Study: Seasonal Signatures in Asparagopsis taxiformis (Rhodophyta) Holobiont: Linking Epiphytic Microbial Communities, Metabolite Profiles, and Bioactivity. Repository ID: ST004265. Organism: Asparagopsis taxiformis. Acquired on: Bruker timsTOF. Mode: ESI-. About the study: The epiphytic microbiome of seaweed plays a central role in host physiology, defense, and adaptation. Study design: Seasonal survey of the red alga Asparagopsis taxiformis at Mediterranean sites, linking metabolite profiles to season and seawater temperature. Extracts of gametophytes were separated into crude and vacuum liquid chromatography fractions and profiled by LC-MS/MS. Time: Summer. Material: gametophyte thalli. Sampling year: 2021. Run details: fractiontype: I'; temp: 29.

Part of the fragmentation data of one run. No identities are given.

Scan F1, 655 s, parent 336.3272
241.217(8)
336.326(100)

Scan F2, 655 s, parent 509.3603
253.212(100)

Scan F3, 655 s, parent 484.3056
312.290(100)

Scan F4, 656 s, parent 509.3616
268.272(69)
364.185(100)

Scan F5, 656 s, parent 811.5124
161.101(14)
227.206(13)
254.220(15)
275.200(19)
302.219(19)
811.514(100)

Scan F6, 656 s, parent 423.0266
365.285(100)

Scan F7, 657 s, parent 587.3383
112.986(35)
255.233(25)
532.372(16)
533.349(100)
534.356(33)
535.348(17)

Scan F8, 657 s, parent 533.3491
473.385(100)
474.387(35)
475.388(9)
533.352(17)

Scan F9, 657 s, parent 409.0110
389.257(100)

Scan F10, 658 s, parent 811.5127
126.904(10)
255.235(7)
301.214(5)
519.334(6)
811.514(100)

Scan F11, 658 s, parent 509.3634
283.265(100)
363.185(93)

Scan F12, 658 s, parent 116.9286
100.926(39)
116.929(100)

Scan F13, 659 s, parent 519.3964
473.384(100)
474.388(43)
475.385(12)

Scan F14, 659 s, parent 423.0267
365.163(28)
365.284(100)
419.607(22)

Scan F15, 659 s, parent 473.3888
219.084(6)
220.088(10)
387.274(7)
457.352(14)
458.353(5)
473.385(100)

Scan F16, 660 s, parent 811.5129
126.906(4)
255.237(6)
304.236(4)
329.287(4)
479.470(5)
811.514(100)

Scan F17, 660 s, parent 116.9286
100.926(60)
116.928(100)

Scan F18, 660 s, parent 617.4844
337.353(5)
363.185(59)
364.188(18)
365.182(9)
531.373(91)
532.374(25)
533.367(9)
601.449(100)
602.453(43)
603.454(9)
617.485(31)

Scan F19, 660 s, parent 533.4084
473.385(100)
474.388(34)
475.383(6)
533.404(3)

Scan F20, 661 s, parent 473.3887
326.965(8)
387.263(6)
387.279(6)
457.359(8)
473.385(100)

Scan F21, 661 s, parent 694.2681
126.906(100)
677.458(48)

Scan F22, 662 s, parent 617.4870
179.143(5)
363.184(100)
364.187(24)
365.185(6)
531.373(72)
532.378(30)
533.374(8)
601.451(96)
602.454(33)
602.687(5)
603.450(14)
617.483(32)

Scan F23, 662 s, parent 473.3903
219.088(13)
388.283(4)
457.355(7)
473.386(100)

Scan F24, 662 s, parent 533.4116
473.386(100)
474.387(27)
475.385(7)

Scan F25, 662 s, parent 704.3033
126.906(7)
312.292(43)
641.573(9)
642.576(100)
643.575(47)
644.576(15)

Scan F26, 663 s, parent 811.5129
126.904(5)
255.233(5)
811.515(100)

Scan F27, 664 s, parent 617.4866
363.185(99)
364.184(25)
531.374(100)
532.375(54)
533.361(7)
601.451(87)
602.453(46)
603.422(8)
603.448(13)
617.482(44)

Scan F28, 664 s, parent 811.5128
112.985(4)
124.006(4)
126.904(7)
275.201(4)
331.297(4)
811.513(100)

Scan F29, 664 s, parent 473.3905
387.275(8)
457.356(9)
473.386(100)

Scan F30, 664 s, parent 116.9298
100.924(34)
116.929(100)

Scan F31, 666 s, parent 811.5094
275.202(5)
329.289(5)
811.513(100)

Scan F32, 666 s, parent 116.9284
100.926(62)
116.929(100)

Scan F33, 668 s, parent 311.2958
221.086(21)
311.296(100)

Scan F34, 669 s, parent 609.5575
126.906(13)
135.029(10)
531.369(11)
533.352(100)

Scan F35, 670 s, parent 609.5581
532.383(13)
533.352(100)
534.354(13)
607.356(18)

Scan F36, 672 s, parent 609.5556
531.371(8)
533.355(100)
534.348(9)

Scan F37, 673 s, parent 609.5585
533.350(100)
563.536(14)

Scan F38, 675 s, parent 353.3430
306.197(6)
353.344(100)

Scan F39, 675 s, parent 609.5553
533.346(100)
563.558(28)
570.502(18)
593.310(26)

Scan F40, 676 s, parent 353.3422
306.198(7)
353.342(100)

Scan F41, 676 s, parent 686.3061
354.353(11)
641.568(100)
642.581(21)

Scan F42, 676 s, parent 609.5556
531.349(21)
531.371(24)
533.351(100)
563.546(20)

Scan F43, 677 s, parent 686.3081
241.215(10)
354.339(10)
626.343(10)
641.573(100)
642.581(27)

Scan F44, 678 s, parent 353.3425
353.343(100)

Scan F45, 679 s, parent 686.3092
312.289(27)
353.343(28)
354.348(24)
641.576(100)
642.573(24)

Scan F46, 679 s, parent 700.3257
312.292(41)
313.298(8)
476.274(13)
516.284(8)
641.573(100)
642.569(22)

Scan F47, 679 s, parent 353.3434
221.070(3)
353.342(100)

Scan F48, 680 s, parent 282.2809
282.281(100)

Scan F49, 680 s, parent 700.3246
126.904(7)
312.295(27)
313.294(10)
456.271(8)
476.274(13)
496.279(10)
516.286(10)
641.572(100)
642.573(37)

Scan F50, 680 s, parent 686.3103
126.904(15)
312.293(22)
353.343(22)
641.573(100)
642.574(27)

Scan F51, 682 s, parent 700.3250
305.006(8)
312.292(25)
313.296(14)
496.289(10)
641.572(100)
642.549(10)
642.575(41)

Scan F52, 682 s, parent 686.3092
144.968(15)
170.096(12)
293.168(12)
353.342(17)
354.344(19)
641.570(100)
642.573(17)

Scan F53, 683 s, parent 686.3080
131.946(20)
312.293(41)
353.345(30)
641.571(100)
642.575(53)

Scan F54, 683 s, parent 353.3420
353.343(100)

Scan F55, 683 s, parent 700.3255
253.216(10)
312.293(38)
313.293(9)
641.570(100)
642.571(40)
653.365(9)

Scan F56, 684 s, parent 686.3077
353.341(26)
641.573(100)
642.521(34)
642.578(51)

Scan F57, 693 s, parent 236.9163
216.908(100)

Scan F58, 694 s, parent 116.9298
100.927(90)
116.928(100)

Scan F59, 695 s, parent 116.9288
100.925(100)
116.929(93)

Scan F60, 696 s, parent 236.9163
218.906(100)
236.915(63)

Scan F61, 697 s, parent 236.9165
216.910(100)

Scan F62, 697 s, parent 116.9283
100.926(26)
116.928(100)

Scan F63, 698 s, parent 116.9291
100.925(40)
116.929(100)
